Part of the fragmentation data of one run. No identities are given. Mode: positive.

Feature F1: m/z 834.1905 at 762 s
355.068 (100), 299.062 (47), 371.098 (41), 357.068 (35), 356.070 (34), 223.062 (31), 359.031 (29), 373.086 (19), 429.089 (19), 430.085 (17), 225.043 (15), 297.078 (14), 341.018 (13), 281.049 (13), 285.009 (12), 224.062 (12), 303.023 (12), 360.028 (11), 301.056 (11), 445.120 (10), 300.057 (10), 374.080 (9), 167.054 (8), 173.080 (7), 361.025 (6), 286.010 (6), 431.079 (6), 372.107 (6), 298.085 (4), 227.040 (4), 239.098 (4), 416.040 (4), 358.080 (4), 221.086 (4), 271.113 (3), 132.984 (3)

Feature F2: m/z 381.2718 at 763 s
336.228 (100), 291.170 (76), 234.114 (44), 126.093 (32), 322.212 (30), 293.182 (21), 251.122 (19), 263.173 (17), 179.111 (17), 279.168 (16), 323.164 (16), 336.146 (16), 379.208 (16), 206.120 (15), 111.023 (14), 337.235 (14), 321.168 (13), 311.210 (13), 379.338 (13), 180.080 (13), 210.080 (13), 149.056 (12), 235.118 (11), 212.147 (11), 195.101 (11), 178.125 (11), 293.133 (10), 379.129 (10), 379.181 (10), 163.107 (10), 211.165 (10), 379.245 (10), 379.275 (10), 207.119 (10), 295.153 (10), 325.165 (10)

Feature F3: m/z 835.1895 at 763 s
355.069 (100), 299.060 (49), 223.064 (41), 371.101 (32), 359.027 (29), 356.071 (26), 357.066 (22), 225.041 (22), 429.088 (21), 285.010 (18), 373.094 (17), 300.061 (15), 360.031 (14), 297.079 (14), 372.104 (14), 445.121 (14), 431.088 (10), 341.018 (9), 430.090 (8), 224.066 (8), 301.060 (8), 239.097 (7), 281.051 (7), 268.988 (6), 374.095 (5), 417.040 (5), 303.020 (5), 361.025 (5), 446.121 (4), 226.039 (4), 287.001 (4), 286.013 (4), 302.057 (3), 282.053 (3), 304.019 (3), 447.114 (3)

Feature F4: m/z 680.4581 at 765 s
607.389 (100), 495.268 (97), 551.331 (84), 439.204 (40), 552.330 (39), 663.458 (34), 496.268 (33), 608.391 (27), 664.462 (16), 677.419 (14), 677.468 (14), 609.390 (12), 185.037 (12), 678.350 (9), 173.078 (9), 505.157 (8), 205.189 (8), 181.045 (7), 665.009 (7), 591.271 (7), 411.240 (7), 131.000 (7), 145.092 (7), 263.119 (7), 359.205 (7), 641.023 (7), 191.105 (7), 265.140 (7), 193.005 (7), 323.146 (7), 197.009 (7), 373.307 (7), 383.134 (7), 124.075 (6), 255.060 (6), 249.107 (6)

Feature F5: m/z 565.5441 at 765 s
310.309 (100), 282.278 (87), 311.312 (24), 299.303 (22), 309.329 (10), 563.372 (9), 327.339 (9), 299.057 (9), 283.289 (8), 281.294 (6), 307.144 (6), 292.189 (5), 359.233 (5), 360.221 (5), 137.133 (4), 207.099 (4), 269.141 (4), 319.298 (4), 213.228 (4), 330.102 (4), 416.304 (4), 248.137 (4), 129.103 (4), 366.193 (4), 312.311 (4), 474.115 (3), 163.071 (3), 337.159 (3), 368.215 (3), 231.122 (3), 282.174 (3), 529.214 (3), 149.057 (3), 364.163 (3), 170.133 (3), 435.276 (3)

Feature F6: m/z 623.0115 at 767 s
540.003 (100), 477.988 (43), 558.015 (31), 475.991 (28), 413.980 (20), 393.968 (19), 415.968 (18), 455.986 (17), 329.957 (12), 351.962 (12), 376.313 (8), 212.917 (8), 269.935 (8), 153.049 (7), 290.919 (7), 496.003 (7), 478.982 (7), 327.330 (7), 267.119 (6), 336.951 (6), 245.937 (6), 220.143 (6), 387.238 (6), 504.303 (6), 292.985 (5), 311.944 (5), 559.015 (5), 331.948 (5), 352.946 (5), 287.953 (5), 559.123 (5), 167.057 (5), 620.705 (5), 169.048 (5), 416.906 (5), 491.342 (5)

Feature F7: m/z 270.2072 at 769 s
225.160 (100), 168.101 (36), 207.149 (22), 140.109 (15), 167.118 (13), 226.148 (13), 98.059 (11), 126.090 (9), 270.210 (8), 169.086 (7), 169.102 (7), 179.118 (7), 141.115 (5), 225.127 (4), 112.075 (4), 208.155 (4), 139.124 (4), 159.113 (4), 97.073 (3), 227.165 (3), 173.139 (3), 156.107 (2), 230.148 (2), 212.131 (2)

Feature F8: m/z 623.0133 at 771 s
540.003 (100), 477.988 (32), 558.013 (24), 475.994 (18), 415.967 (17), 455.991 (17), 393.965 (13), 395.964 (12), 621.409 (12), 413.975 (12), 289.934 (11), 416.952 (11), 331.956 (10), 494.013 (10), 541.013 (9), 291.934 (9), 186.967 (8), 621.346 (8), 457.976 (8), 478.982 (8), 351.959 (7), 247.937 (7), 333.954 (7), 602.037 (7), 115.071 (7), 555.983 (7), 411.982 (6), 205.042 (6), 620.391 (6), 210.043 (6), 325.209 (6), 397.271 (6), 620.739 (6), 509.227 (6), 193.083 (6), 373.956 (6)

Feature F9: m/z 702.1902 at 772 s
355.068 (100), 359.027 (56), 223.067 (45), 299.062 (44), 371.104 (35), 356.070 (34), 225.044 (23), 285.004 (19), 360.027 (18), 300.060 (17), 167.054 (17), 430.086 (17), 224.060 (13), 239.092 (12), 301.058 (12), 373.096 (12), 297.082 (12), 281.049 (11), 429.087 (10), 285.031 (10), 303.019 (10), 357.062 (9), 361.031 (8), 445.115 (8), 372.110 (8), 287.012 (7), 341.009 (7), 267.003 (6), 357.197 (6), 415.027 (6), 431.085 (6), 342.012 (6), 446.111 (5), 143.072 (5), 358.060 (5), 368.999 (5)

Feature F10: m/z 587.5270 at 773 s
173.079 (100), 531.409 (90), 584.496 (85), 585.418 (79), 115.030 (74), 585.527 (73), 237.110 (71), 531.484 (69), 193.082 (65), 107.044 (64), 530.374 (64), 289.061 (62), 136.998 (60), 380.888 (60), 571.470 (58), 184.166 (58), 381.191 (58), 260.945 (55), 273.255 (55), 195.101 (54), 287.946 (54), 164.167 (53), 232.144 (52), 571.213 (51), 549.384 (50), 192.146 (49), 235.176 (49), 299.080 (48), 341.120 (48), 223.097 (47), 132.985 (46), 455.208 (46)

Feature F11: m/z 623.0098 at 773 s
540.008 (100), 475.993 (31), 477.990 (29), 558.006 (26), 393.973 (18), 455.985 (17), 333.956 (12), 415.970 (12), 457.985 (10), 538.008 (9), 443.283 (9), 563.398 (9), 329.954 (8), 541.013 (8), 193.092 (8), 207.983 (8), 353.956 (8), 248.914 (7), 352.944 (7), 266.934 (7), 181.136 (7), 123.080 (6), 149.951 (6), 247.020 (6), 330.014 (6), 164.929 (6), 184.978 (6), 310.990 (6), 621.493 (6), 289.942 (5), 311.942 (5), 619.355 (5), 265.951 (5), 299.201 (5), 351.961 (5), 257.819 (5)

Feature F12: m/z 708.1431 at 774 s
357.067 (100), 358.066 (73), 299.060 (63), 356.072 (59), 223.063 (56), 355.071 (55), 301.062 (52), 225.054 (45), 431.084 (39), 359.031 (37), 360.031 (36), 361.027 (33), 359.065 (31), 286.006 (30), 167.056 (28), 285.005 (26), 362.025 (25), 287.003 (25), 300.060 (24), 430.092 (23), 373.097 (23), 297.085 (19), 288.009 (19), 374.089 (19), 432.088 (18), 224.064 (18), 303.020 (17), 343.014 (16), 283.046 (16), 226.056 (15), 227.039 (13), 375.077 (13), 372.098 (13), 281.052 (12), 376.072 (12), 303.055 (11)

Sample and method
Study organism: Colostethus panamansis
Mass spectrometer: maXis
Sample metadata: medium: R2A broth; setting: ventral skin; extract: ethyl acetate
Title: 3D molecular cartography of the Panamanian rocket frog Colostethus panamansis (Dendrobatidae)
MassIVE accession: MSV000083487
